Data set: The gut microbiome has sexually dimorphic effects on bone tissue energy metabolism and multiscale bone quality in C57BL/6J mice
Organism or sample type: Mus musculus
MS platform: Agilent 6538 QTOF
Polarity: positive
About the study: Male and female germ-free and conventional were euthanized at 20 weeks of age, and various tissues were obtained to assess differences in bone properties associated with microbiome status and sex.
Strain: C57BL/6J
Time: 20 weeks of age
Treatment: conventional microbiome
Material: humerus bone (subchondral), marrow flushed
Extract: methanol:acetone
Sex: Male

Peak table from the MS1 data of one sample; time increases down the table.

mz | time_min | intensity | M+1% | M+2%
515.882 | 24.37 | 1.7e3 | - | -
233.072 | 24.39 | 1.2e3 | - | -
744.839 | 24.41 | 1.8e3 | - | -
406.944 | 24.41 | 1.7e3 | - | -
124.152 | 24.43 | 2.2e3 | - | -
744.848 | 24.43 | 2.1e3 | - | -
305.154 | 24.46 | 4.2e3 | - | -
311.002 | 24.46 | 1.7e3 | - | -
431.060 | 24.46 | 1.6e3 | - | -
104.133 | 24.48 | 1.5e3 | - | -
162.992 | 24.50 | 8.2e3 | - | -
171.182 | 24.50 | 2.1e3 | - | -
404.912 | 24.50 | 1.8e3 | - | -
746.881 | 24.50 | 1.7e3 | - | -
404.905 | 24.52 | 2.0e3 | - | -
288.150 | 24.55 | 1.7e3 | - | -
203.061 | 24.55 | 1.4e3 | - | -
719.843 | 24.55 | 1.3e3 | - | -
231.053 | 24.57 | 3.8e3 | - | -
120.078 | 24.57 | 1.9e3 | - | -
252.965 | 24.59 | 1.8e3 | - | -
1042.783 | 24.59 | 1.6e3 | - | -
610.902 | 24.62 | 2.1e3 | - | -
472.890 | 24.62 | 1.8e3 | - | -
828.792 | 24.62 | 1.7e3 | - | -
331.204 | 24.64 | 1.7e3 | - | -
102.215 | 24.66 | 1.3e3 | - | -
102.208 | 24.68 | 1.5e3 | - | -
291.110 | 24.75 | 2.1e3 | - | -
349.176 | 24.75 | 1.9e3 | - | -
746.881 | 24.77 | 1.7e3 | - | -
828.802 | 24.77 | 1.4e3 | - | -
106.952 | 24.80 | 1.6e3 | - | -
102.278 | 24.80 | 1.4e3 | - | -
472.898 | 24.84 | 2.2e3 | - | -
